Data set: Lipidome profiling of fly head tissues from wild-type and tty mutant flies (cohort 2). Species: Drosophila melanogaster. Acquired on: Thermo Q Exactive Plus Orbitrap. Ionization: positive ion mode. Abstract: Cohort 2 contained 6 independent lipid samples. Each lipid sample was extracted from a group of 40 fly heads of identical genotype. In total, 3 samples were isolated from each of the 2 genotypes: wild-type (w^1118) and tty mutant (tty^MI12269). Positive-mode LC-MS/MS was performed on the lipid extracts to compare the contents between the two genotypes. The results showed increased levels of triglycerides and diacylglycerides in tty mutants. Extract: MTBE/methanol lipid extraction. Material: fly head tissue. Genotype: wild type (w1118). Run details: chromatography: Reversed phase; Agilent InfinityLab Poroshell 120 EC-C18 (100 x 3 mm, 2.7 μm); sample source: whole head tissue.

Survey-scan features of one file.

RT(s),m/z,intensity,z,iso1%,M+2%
553,1009.610,2.7e5,2,70,-
553,561.285,2.6e5,-,-,-
553,478.621,2.5e5,3,47,-
553,780.960,2.5e5,2,127,-
553,1030.594,2.3e5,-,-,-
553,482.302,2.3e5,-,-,-
553,518.246,2.2e5,-,-,-
553,611.283,2.0e5,-,-,-
553,1001.547,1.9e5,-,-,-
553,1031.135,1.9e5,-,-,-
553,1006.564,1.9e5,-,-,-
553,439.209,1.5e5,-,-,-
553,434.310,1.2e5,-,-,-
553,1000.633,1.2e5,-,-,-
553,497.266,1.0e6,2,44,-
553,529.279,3.4e5,-,-,-
553,477.960,2.7e5,1,44,-
553,1017.631,2.4e5,-,-,-
553,728.421,1.7e5,-,-,-
553,694.465,1.6e5,-,-,-
554,579.412,4.3e5,1,44,-
554,1015.670,4.2e5,1,50,-
554,735.908,3.5e5,-,-,-
554,412.306,2.8e5,-,-,-
554,505.251,2.8e5,-,-,-
554,1018.633,2.6e5,-,-,-
554,746.899,1.8e5,-,-,-
554,546.295,1.8e5,-,-,-
554,460.273,1.7e5,-,-,-
554,307.266,1.7e5,-,-,-
554,988.086,1.7e5,-,-,-
554,680.244,1.5e5,-,-,-
554,605.262,1.2e5,-,-,-
554,945.688,1.2e5,-,-,-
554,468.389,6.4e5,-,-,-
554,1041.587,6.4e5,1,52,25
554,565.397,6.2e5,1,30,-
554,448.339,6.1e5,-,-,-
554,999.083,5.2e5,2,72,-
554,1007.604,5.0e5,-,-,-
554,999.630,4.9e5,-,-,-
554,467.376,4.6e5,1,22,-
554,1000.544,4.4e5,-,-,-
554,1009.109,4.4e5,1,43,-
554,598.242,3.8e5,-,-,-
554,988.549,3.5e5,1,41,-
554,682.472,3.4e5,-,-,-
554,1010.073,3.2e5,-,-,-
554,518.791,3.1e5,-,-,-
554,478.626,3.0e5,-,-,-
554,521.793,2.4e5,-,-,-
554,979.063,1.9e5,-,-,-
554,757.890,1.8e5,-,-,-
554,538.230,1.6e5,-,-,-
554,1013.653,1.5e5,-,-,-
555,681.959,2.9e5,-,-,-
555,510.301,2.3e5,-,-,-
555,767.922,2.1e5,2,122,-
555,1010.574,1.9e5,-,-,-
555,997.109,1.7e5,-,-,-
555,761.398,1.2e5,-,-,-
555,985.542,1.7e5,2,80,-
555,739.494,1.5e5,-,-,-
556,576.260,1.0e6,1,23,-
556,531.324,7.7e5,1,19,-
556,560.282,6.4e5,-,-,-
556,523.260,6.3e5,1,19,-
556,358.367,2.3e5,-,-,-
556,1018.133,2.3e5,-,-,-
556,687.427,2.3e5,-,-,-
556,731.454,2.2e5,-,-,-
556,519.293,1.7e5,-,-,-
556,760.504,1.7e5,-,-,-
556,599.245,1.5e5,-,-,-
557,312.362,6.3e5,-,-,-
557,393.239,3.9e5,1,23,-
557,686.504,3.4e5,-,-,-
557,658.509,3.2e5,-,-,-
557,510.346,2.4e5,-,-,-
557,369.124,2.2e5,-,-,-
557,770.930,2.1e5,-,-,-
557,747.400,1.9e5,-,-,-
557,1007.066,1.8e5,-,-,-
557,473.345,1.8e5,-,-,-
557,319.229,1.7e5,-,-,-
557,309.239,1.6e5,-,-,-
557,966.565,1.2e5,-,-,-
557,489.277,4.9e5,-,-,-
557,1021.522,2.6e5,1,69,-
557,1031.597,1.3e5,-,-,-
557,738.491,1.2e5,-,-,-
558,999.541,6.7e5,-,-,-
558,604.258,3.7e5,-,-,-
558,321.239,2.7e5,-,-,-
558,615.418,2.2e5,-,-,-
558,449.342,2.0e5,-,-,-
558,364.232,1.2e5,-,-,-
558,1000.042,2.0e5,-,-,-
558,398.326,1.7e5,-,-,-
558,591.886,1.5e5,-,-,-
